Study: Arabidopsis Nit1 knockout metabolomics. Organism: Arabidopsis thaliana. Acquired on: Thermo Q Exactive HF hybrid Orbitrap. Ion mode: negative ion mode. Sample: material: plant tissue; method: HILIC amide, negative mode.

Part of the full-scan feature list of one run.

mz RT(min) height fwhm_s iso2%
128.034 6.52 3.4e6 12 -
404.069 6.52 3.3e5 2 -
112.984 6.52 3.2e5 3 -
242.015 6.52 3.1e5 14 -
343.067 6.53 4.7e5 2 -
247.072 6.54 1.5e6 2 -
146.965 6.54 4.7e5 5 -
310.068 6.54 3.6e5 2 -
187.860 6.55 1.1e6 6 -
189.857 6.55 6.5e5 7 -
255.822 6.56 2.4e6 3 -
99.008 6.56 2.3e6 8 -
257.819 6.56 2.2e6 3 -
259.816 6.56 6.4e5 3 -
96.959 6.57 1.0e6 6 -
205.839 6.57 8.4e5 2 -
207.836 6.57 7.1e5 3 -
215.868 6.57 2.8e5 2 -
129.018 6.58 1.8e6 2 -
96.959 6.58 9.1e5 2 -
572.061 6.58 4.0e5 2 -
351.120 6.59 1.5e6 3 -
100.932 6.59 8.2e5 6 -
123.026 6.59 7.1e5 3 -
717.219 6.59 4.4e5 2 -
123.029 6.59 3.4e5 3 -
550.063 6.59 3.4e5 3 -
496.098 6.59 3.0e5 2 -
162.841 6.59 6.6e5 5 -
369.083 6.59 5.4e5 3 -
273.075 6.59 5.3e5 2 -
429.154 6.59 5.0e5 2 -
250.094 6.59 4.5e5 4 -
226.935 6.59 4.2e5 4 -
317.101 6.59 3.6e5 2 -
263.023 6.60 3.8e6 2 5
111.008 6.60 2.4e6 2 -
349.187 6.60 1.6e6 2 -
395.192 6.60 1.2e6 2 -
228.037 6.60 1.0e6 5 -
164.839 6.60 5.8e5 5 -
563.178 6.60 4.4e5 2 -
647.121 6.60 3.6e5 5 -
393.177 6.60 3.2e5 2 -
112.987 6.61 1.9e6 5 -
367.094 6.61 1.4e6 3 -
136.891 6.61 1.2e6 8 -
209.082 6.61 1.1e6 2 -
71.013 6.61 1.1e6 4 -
220.028 6.61 1.0e6 3 -
325.093 6.61 9.3e5 4 -
226.012 6.61 6.8e5 5 28
183.015 6.61 6.1e5 4 -
139.998 6.61 5.9e5 2 -
185.031 6.61 5.4e5 4 -
135.894 6.61 5.2e5 8 -
156.846 6.61 4.6e5 4 -
154.849 6.61 4.3e5 4 -
161.842 6.61 4.2e5 6 -
172.957 6.61 3.8e5 4 -
385.114 6.61 3.2e5 3 -
562.134 6.61 3.2e5 2 -
144.001 6.61 2.9e5 6 -
209.989 6.61 2.6e5 6 -
337.104 6.62 3.5e6 3 -
70.945 6.62 7.3e5 4 -
373.081 6.62 4.8e5 3 -
82.971 6.62 3.1e5 4 -
80.974 6.62 7.3e5 3 -
219.014 6.63 8.4e5 4 -
195.052 6.63 8.0e5 4 -
514.131 6.63 7.4e5 2 32
87.007 6.63 7.1e5 5 -
176.011 6.63 6.3e5 2 -
72.942 6.63 6.1e5 4 -
179.107 6.63 5.7e5 4 -
196.045 6.63 5.0e5 4 -
236.929 6.63 3.3e5 4 -
130.888 6.63 2.8e5 4 -
82.953 6.63 2.7e5 4 -
174.946 6.63 2.7e5 3 -
375.069 6.63 2.7e5 2 -
233.045 6.63 2.6e5 2 -
103.002 6.63 2.6e5 4 -
92.927 6.64 2.6e6 4 -
208.934 6.64 1.9e6 4 -
475.065 6.64 1.6e6 2 36
427.161 6.64 9.0e5 5 51
182.031 6.64 7.9e5 4 -
96.968 6.64 7.8e5 4 -
731.197 6.64 7.7e5 2 30
215.032 6.64 7.6e5 4 -
108.901 6.64 6.9e5 4 -
478.154 6.64 6.2e5 2 -
389.124 6.64 4.6e5 3 -
439.089 6.64 4.3e5 2 -
395.099 6.64 4.1e5 2 -
179.038 6.64 4.0e5 5 -
385.041 6.64 3.9e5 2 -
194.905 6.64 3.3e5 4 -
353.172 6.64 3.0e5 2 -
362.065 6.64 2.9e5 2 -
229.156 6.64 2.7e5 3 -
94.924 6.65 2.4e6 4 -
210.931 6.65 9.7e5 2 -
198.023 6.65 4.8e5 3 -
471.151 6.65 4.7e5 5 -
329.016 6.65 3.6e5 6 -
393.177 6.65 3.2e5 2 -
551.178 6.65 2.9e5 2 -
321.156 6.65 2.6e5 3 -
111.008 6.65 3.7e6 3 -
71.013 6.65 3.2e6 2 -
145.013 6.65 2.0e6 6 -
214.996 6.65 1.8e6 3 -
85.028 6.65 1.7e6 6 -
210.983 6.65 1.6e6 5 -
175.024 6.65 1.6e6 6 -
239.067 6.65 1.4e6 2 -
645.124 6.65 1.2e6 5 -
233.030 6.65 9.9e5 3 -
172.007 6.65 9.7e5 2 -
190.035 6.65 9.5e5 3 -
204.030 6.65 9.3e5 2 -
101.023 6.65 9.2e5 7 -
775.188 6.65 8.8e5 2 42
158.846 6.65 7.7e5 7 -
115.002 6.65 7.5e5 5 -
110.898 6.65 7.4e5 4 -
317.101 6.65 7.2e5 2 -
147.029 6.65 6.8e5 6 -
183.029 6.65 6.6e5 2 -
120.011 6.65 6.6e5 3 -
319.031 6.65 6.4e5 3 -
252.008 6.65 5.8e5 2 -
109.028 6.65 5.7e5 2 -
120.995 6.65 5.7e5 3 -
216.993 6.65 5.7e5 3 -
83.013 6.65 5.5e5 6 -
170.832 6.65 5.4e5 3 -
176.074 6.65 5.1e5 3 -
132.044 6.65 5.1e5 2 -
96.921 6.65 4.8e5 4 -
166.832 6.65 4.8e5 3 -
245.007 6.65 4.7e5 3 -
535.146 6.65 4.6e5 4 -
133.013 6.65 4.6e5 6 -
125.023 6.65 4.6e5 2 -
369.096 6.65 4.3e5 3 -
289.129 6.65 4.0e5 2 -
165.040 6.65 3.9e5 4 -
189.076 6.65 3.8e5 4 -
338.089 6.65 3.6e5 3 -
196.985 6.65 3.5e5 6 -
73.028 6.65 3.2e5 3 -
188.092 6.65 3.1e5 7 -
168.835 6.65 3.1e5 3 -
174.040 6.65 3.0e5 1 -
355.104 6.65 2.8e5 2 -
293.070 6.65 2.7e5 4 -
228.930 6.65 2.6e5 5 -
355.008 6.65 2.6e5 2 -
100.003 6.66 3.8e6 4 -
345.083 6.66 3.6e6 2 -
255.822 6.66 2.3e6 4 -
149.045 6.66 2.2e6 2 -
72.992 6.66 2.0e6 3 -
259.082 6.66 1.8e6 3 -
153.868 6.66 1.1e6 5 -
277.123 6.66 8.5e5 2 -
155.865 6.66 8.3e5 5 -
158.045 6.66 7.4e5 7 -
132.867 6.66 5.9e5 11 -
341.088 6.66 5.0e5 3 -
241.047 6.66 4.9e5 4 -
134.864 6.66 4.1e5 11 -
317.124 6.66 3.9e5 3 -
235.028 6.66 3.5e5 3 -
531.099 6.66 3.0e5 3 -
303.036 6.66 3.0e5 4 -
221.902 6.66 2.9e5 1 -
493.118 6.66 2.8e5 2 -
108.020 6.66 2.6e5 1 -
321.038 6.67 1.9e6 4 39
408.079 6.67 1.9e6 3 -
201.802 6.67 1.6e6 4 -
124.039 6.67 1.1e6 3 -
537.110 6.67 9.3e5 2 -
507.099 6.67 8.0e5 2 -
567.121 6.67 6.0e5 2 -
193.815 6.67 5.9e5 4 -
205.839 6.67 5.6e5 3 -
207.836 6.67 5.5e5 4 -
519.099 6.67 4.6e5 2 -
413.058 6.67 4.4e5 2 -
154.998 6.67 4.3e5 6 -
305.088 6.67 2.8e5 2 -
99.008 6.68 3.0e6 2 -
691.174 6.68 1.5e6 2 -
540.140 6.68 6.9e5 3 -
